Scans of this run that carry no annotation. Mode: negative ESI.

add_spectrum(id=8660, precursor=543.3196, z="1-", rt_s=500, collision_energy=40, peaks=[(227.2010,100),(543.3180,20),(152.9948,7),(78.9577,7),(227.1749,4),(228.2055,3)])

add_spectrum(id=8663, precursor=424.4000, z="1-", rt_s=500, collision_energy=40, peaks=[(227.2014,100),(228.2043,5),(78.9577,3)])

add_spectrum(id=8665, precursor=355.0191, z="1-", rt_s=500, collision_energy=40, peaks=[(314.9870,100),(210.9981,100),(187.1661,90),(224.8147,84),(224.7910,83),(190.9912,77),(120.9329,75),(217.2033,68),(98.8610,65)])

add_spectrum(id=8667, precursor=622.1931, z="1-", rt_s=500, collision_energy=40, peaks=[(218.9605,100),(78.9578,24),(508.2029,24),(244.7908,14),(615.7255,13),(616.3491,13),(144.1040,13),(152.9951,12),(72.0543,11),(112.0281,11),(139.8233,11)])

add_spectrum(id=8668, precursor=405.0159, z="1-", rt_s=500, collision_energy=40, peaks=[(219.0787,100),(240.9890,27),(260.9940,14),(52.0833,12),(380.1230,11)])

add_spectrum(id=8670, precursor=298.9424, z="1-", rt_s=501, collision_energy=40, peaks=[(298.9434,100),(218.1760,40),(152.9950,27),(267.2336,18),(79.9562,16),(78.9580,13),(278.9851,10),(238.9934,10),(98.9544,8),(230.9872,7),(250.9938,5),(218.9872,4),(202.9909,4),(184.0145,4)])

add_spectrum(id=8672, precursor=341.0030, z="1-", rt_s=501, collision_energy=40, peaks=[(216.9888,100),(300.9909,72),(236.9961,53),(290.9839,49),(146.9702,44),(79.0885,43),(256.0730,41),(108.9073,40),(65.8997,39),(66.0522,37),(177.7936,37)])

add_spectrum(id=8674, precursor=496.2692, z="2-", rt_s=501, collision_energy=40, peaks=[(152.9947,100),(496.2684,80),(217.8869,59),(227.2016,37),(217.8605,32),(267.2331,31),(253.2165,30),(78.9578,26),(268.2362,14),(303.4444,11),(902.9885,8),(235.4341,8),(166.9107,8),(813.3411,8),(70.8819,8),(153.2303,7),(98.9505,7),(128.1553,7)])

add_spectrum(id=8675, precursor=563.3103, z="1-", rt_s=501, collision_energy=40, peaks=[(217.9670,100),(253.2157,66),(152.9947,58),(563.3140,45),(78.9579,33),(112.9845,27),(290.9483,18),(222.9614,12),(86.9857,11),(154.9731,9),(166.8981,9),(116.9277,9),(458.8643,9),(168.8887,8)])

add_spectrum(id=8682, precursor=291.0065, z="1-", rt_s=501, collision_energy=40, peaks=[(186.9985,100),(166.9913,89),(112.9841,63),(250.9924,47),(204.9892,42),(240.9880,37),(130.8252,35),(86.9851,34)])

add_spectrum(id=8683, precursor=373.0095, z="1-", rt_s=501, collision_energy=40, peaks=[(218.9884,100),(174.9554,39),(146.9604,26),(352.9832,21),(228.9883,17),(248.9938,17),(312.9936,16)])

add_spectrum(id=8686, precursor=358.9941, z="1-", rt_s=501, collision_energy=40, peaks=[(219.0522,100),(358.9979,66),(219.0251,63),(112.9847,25),(254.9872,24),(197.9553,23),(87.0710,22),(72.9861,16)])

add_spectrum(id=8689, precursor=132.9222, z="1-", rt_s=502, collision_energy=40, peaks=[(115.9195,100),(132.9222,10),(116.9195,8),(117.9173,6),(100.9321,4)])

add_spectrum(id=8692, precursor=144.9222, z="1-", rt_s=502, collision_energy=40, peaks=[(115.9195,100),(100.9323,21),(82.9795,6),(63.5528,6),(78.4436,6)])

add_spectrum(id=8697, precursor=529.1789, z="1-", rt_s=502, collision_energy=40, peaks=[(225.1854,100),(218.1600,69),(218.1334,64),(393.2045,62),(227.2024,27),(167.0108,21),(461.1909,17),(78.9577,17),(463.0214,15),(237.1626,13),(375.8440,12),(55.0636,11),(216.7581,11)])

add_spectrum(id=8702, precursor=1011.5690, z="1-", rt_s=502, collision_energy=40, peaks=[(152.9947,100),(78.9578,81),(1011.5709,27),(253.2169,27),(267.2325,26),(546.2841,19),(560.2997,15),(96.9684,7),(221.0422,4),(218.0208,2),(407.2188,2),(171.0057,2),(196.0368,2),(150.9790,2),(589.3299,2)])

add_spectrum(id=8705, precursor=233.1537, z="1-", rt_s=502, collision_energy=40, peaks=[(233.1539,100),(218.2095,68),(164.9264,32),(136.9317,19),(218.2348,17),(116.9943,13),(204.9896,12),(166.9924,11),(63.9611,11),(212.9968,10),(192.9907,9),(126.0877,8),(117.0322,7),(133.9217,7),(199.0993,7)])

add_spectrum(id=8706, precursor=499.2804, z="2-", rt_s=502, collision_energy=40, peaks=[(219.5644,100),(255.2324,64),(253.2175,61),(158.9776,56),(152.9950,48),(499.2797,41),(78.9578,32),(219.5387,32),(226.9660,26),(140.2075,22),(130.9823,21),(223.9693,20),(869.2260,20),(70.4225,19),(127.7299,19),(717.8508,18),(77.1389,17),(77.8942,17),(135.3817,16)])

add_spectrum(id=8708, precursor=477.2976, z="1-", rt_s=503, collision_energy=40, peaks=[(309.2788,100),(217.7832,95),(227.2009,49),(217.8104,42),(470.1247,13),(189.9846,10)])

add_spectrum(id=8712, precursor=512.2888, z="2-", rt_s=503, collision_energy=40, peaks=[(267.2325,100),(253.2166,95),(152.9946,74),(512.2885,49),(78.9578,29),(220.1517,20),(220.1246,18),(757.3403,11),(101.2899,7),(781.7160,7),(99.1781,7),(105.7154,7),(83.0952,6),(326.1985,6),(514.6440,6),(225.2377,6),(81.0760,6),(89.9233,6),(200.2144,5),(76.1663,5)])

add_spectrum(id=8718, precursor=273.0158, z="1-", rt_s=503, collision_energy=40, peaks=[(221.2306,100),(252.9905,85),(232.9834,61),(169.0074,40),(204.9895,38),(166.9917,37),(92.9944,35),(116.9946,27),(56.9671,27),(164.9943,26),(175.1363,23)])

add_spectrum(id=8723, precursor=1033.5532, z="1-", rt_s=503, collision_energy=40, peaks=[(152.9947,100),(78.9578,69),(1033.5511,50),(253.2172,38),(267.2314,30),(546.2841,12),(96.9685,7),(662.2746,5),(270.1519,5),(906.4222,5),(484.4193,5),(271.9420,5),(134.1635,5)])

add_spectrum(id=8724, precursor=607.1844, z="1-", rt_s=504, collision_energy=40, peaks=[(78.9578,100),(307.9992,98),(217.9004,95),(351.9886,62),(233.9608,17),(152.9953,17),(198.9307,15),(130.9429,15),(115.9193,15),(326.0110,14),(217.8747,12),(491.2056,12),(194.9132,11),(208.9299,11),(527.4585,9),(139.0288,9),(262.2754,8),(122.1292,8),(104.9769,7),(56.0006,7)])

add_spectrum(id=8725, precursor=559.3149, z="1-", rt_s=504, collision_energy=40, peaks=[(227.2009,100),(559.3137,20),(424.2451,17),(78.9577,13),(152.9944,11),(227.1752,5),(331.1055,4),(264.9895,4),(196.0385,4),(228.2031,4),(121.0527,4),(256.1947,3),(255.7748,3)])

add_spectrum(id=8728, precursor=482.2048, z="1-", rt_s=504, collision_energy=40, peaks=[(227.2009,100),(424.2478,36),(78.9580,27),(152.9950,17),(228.2039,13),(290.7498,10),(95.0103,9),(81.9161,9)])

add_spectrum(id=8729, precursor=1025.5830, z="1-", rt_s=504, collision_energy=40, peaks=[(78.9578,100),(152.9946,92),(993.5560,40),(267.2323,31),(253.2165,25),(219.1974,24),(219.1704,13),(96.9683,7),(936.4061,6),(242.2821,5),(73.0013,5),(175.8417,4),(480.9476,4),(264.7326,4),(400.7356,4),(177.9620,4)])

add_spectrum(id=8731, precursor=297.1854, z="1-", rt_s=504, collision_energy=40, peaks=[(297.1865,100),(183.0106,37),(276.9893,28),(256.9846,24),(228.9893,23),(160.9747,15),(224.8187,12),(132.9800,10),(184.0204,8),(164.1906,8)])

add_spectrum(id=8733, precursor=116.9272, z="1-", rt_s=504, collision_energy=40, peaks=[(116.9277,100),(99.9246,19),(100.9247,3)])

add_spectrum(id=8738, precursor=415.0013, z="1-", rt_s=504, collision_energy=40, peaks=[(220.1684,100),(328.9846,16),(314.9891,16),(109.0772,14),(79.0730,13)])

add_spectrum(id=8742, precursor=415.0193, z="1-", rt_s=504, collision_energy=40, peaks=[(218.8470,100),(224.8201,82),(324.0818,59),(288.1717,52),(70.0987,50),(106.0004,48),(218.8843,42)])

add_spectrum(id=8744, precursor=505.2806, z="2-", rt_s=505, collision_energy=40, peaks=[(253.2169,100),(267.2327,98),(505.2806,92),(152.9947,77),(78.9577,32),(218.5930,15),(743.3309,12),(757.3507,8),(254.2197,8),(268.2354,7),(196.0370,6),(603.3434,5),(589.3217,4),(253.1862,4),(378.1708,3),(140.0100,3),(96.9681,3),(164.9260,3),(546.2843,3),(380.1669,3),(387.1717,3),(269.2121,2),(174.9554,2)])

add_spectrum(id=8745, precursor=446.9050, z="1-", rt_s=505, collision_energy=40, peaks=[(174.9550,100),(146.9599,48),(242.9427,41),(218.7724,17),(218.7944,15),(78.9579,7),(310.9270,5),(321.1648,4),(84.8948,3)])

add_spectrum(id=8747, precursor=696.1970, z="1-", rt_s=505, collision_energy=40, peaks=[(227.2009,100),(492.2342,40),(424.2476,39),(112.9841,35),(218.7844,27),(196.0372,15),(78.9577,14),(218.7622,11),(218.8051,8),(550.3817,6),(135.1319,5),(308.8225,5),(572.9232,5),(57.9468,5),(193.1553,5),(52.9512,4)])

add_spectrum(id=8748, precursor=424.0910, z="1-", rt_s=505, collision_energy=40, peaks=[(227.2014,100),(78.9578,12),(196.0372,8),(140.0106,4),(228.2042,2)])

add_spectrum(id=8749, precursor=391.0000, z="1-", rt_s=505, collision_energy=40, peaks=[(221.3478,100),(115.2775,29),(153.2197,27),(68.4119,25),(278.9791,24),(315.4232,23),(216.8702,21),(73.3840,21)])

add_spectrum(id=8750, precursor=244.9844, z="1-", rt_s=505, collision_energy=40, peaks=[(204.9896,100),(224.9956,64),(244.9822,63),(176.9964,58),(180.9888,49),(178.9926,39),(110.9749,33),(128.9953,33),(115.9194,32),(242.9646,28),(159.1302,27)])

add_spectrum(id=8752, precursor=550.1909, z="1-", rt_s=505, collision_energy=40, peaks=[(152.9946,100),(227.2010,96),(78.9578,69),(482.2069,34),(196.0390,15),(208.9900,11)])

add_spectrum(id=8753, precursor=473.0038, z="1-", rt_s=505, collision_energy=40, peaks=[(227.2003,100),(224.8082,81),(224.8297,54),(335.1454,44)])

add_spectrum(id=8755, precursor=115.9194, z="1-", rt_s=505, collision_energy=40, peaks=[(115.9196,100),(99.9245,33),(100.9247,1)])

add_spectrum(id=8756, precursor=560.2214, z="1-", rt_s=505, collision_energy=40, peaks=[(227.2011,100),(424.2463,58),(492.2322,20),(78.9578,14),(196.0370,11),(228.2029,5),(219.0667,5),(140.0108,5),(112.9847,4),(152.9945,4),(219.0941,3)])

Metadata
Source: Edwardsiella tarda
Instrument: Agilent 6470A
Sample: material: Bacterial cells; time: 5 h; strain: ATCC 15947; medium: M9 minimal medium; treatment: exogenous L-arginine; sample source: Wild-type
Dataset: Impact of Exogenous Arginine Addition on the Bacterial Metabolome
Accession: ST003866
